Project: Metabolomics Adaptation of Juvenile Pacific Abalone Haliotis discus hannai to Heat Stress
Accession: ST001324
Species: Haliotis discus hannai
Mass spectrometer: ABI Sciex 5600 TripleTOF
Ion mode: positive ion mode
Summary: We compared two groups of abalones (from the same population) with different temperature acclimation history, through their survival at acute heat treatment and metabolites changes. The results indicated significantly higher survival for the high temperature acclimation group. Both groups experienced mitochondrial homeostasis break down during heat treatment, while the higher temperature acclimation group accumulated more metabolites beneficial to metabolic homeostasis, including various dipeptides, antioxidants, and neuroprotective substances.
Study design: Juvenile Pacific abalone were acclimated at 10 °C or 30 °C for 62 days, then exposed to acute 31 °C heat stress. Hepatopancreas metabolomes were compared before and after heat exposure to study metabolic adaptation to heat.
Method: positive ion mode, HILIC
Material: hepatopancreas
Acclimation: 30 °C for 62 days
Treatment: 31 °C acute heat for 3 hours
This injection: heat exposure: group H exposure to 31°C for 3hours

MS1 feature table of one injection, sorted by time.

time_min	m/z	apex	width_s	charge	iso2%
4.14	356.264	2.0e3	4	-	-
4.14	317.253	1.8e3	5	-	-
4.15	285.227	3.9e3	3	-	-
4.15	429.316	3.6e3	4	-	-
4.15	582.430	2.9e3	5	1	-
4.15	182.080	2.4e3	3	-	-
4.15	147.075	1.7e3	3	-	-
4.17	159.032	1.1e4	3	-	-
4.17	511.394	6.1e3	2	-	-
4.17	661.272	2.8e3	3	-	-
4.18	556.439	6.9e3	2	-	-
4.18	177.983	5.6e3	3	-	-
4.18	103.792	2.2e3	3	-	-
4.20	572.419	1.1e4	2	-	-
4.20	378.257	1.1e4	5	-	-
4.20	338.264	7.6e3	2	-	-
4.20	455.339	7.1e3	3	1	-
4.20	568.292	5.4e3	6	-	-
4.20	366.258	2.3e3	3	-	-
4.21	176.091	1.1e4	4	-	-
4.21	102.053	5.1e3	6	-	-
4.21	597.388	4.3e3	6	-	-
4.21	1182.779	3.3e3	5	2	-
4.21	435.234	3.2e3	7	-	-
4.22	234.447	2.0e4	6	-	-
4.22	1113.253	1.8e4	3	2	-
4.22	996.175	1.5e4	3	2	-
4.22	546.836	1.4e4	5	-	-
4.22	938.138	1.1e4	3	2	-
4.22	879.597	6.9e3	2	2	-
4.22	1173.292	5.4e3	3	2	-
4.22	612.419	4.5e3	4	1	-
4.22	948.622	3.8e3	4	-	-
4.22	1015.147	3.6e3	2	-	-
4.22	246.652	3.5e3	4	-	-
4.22	898.574	3.4e3	3	-	-
4.22	1073.696	2.0e3	6	2	-
4.22	1066.708	2.0e3	4	-	-
4.23	1055.218	2.0e4	3	2	-
4.23	725.465	1.2e4	3	-	-
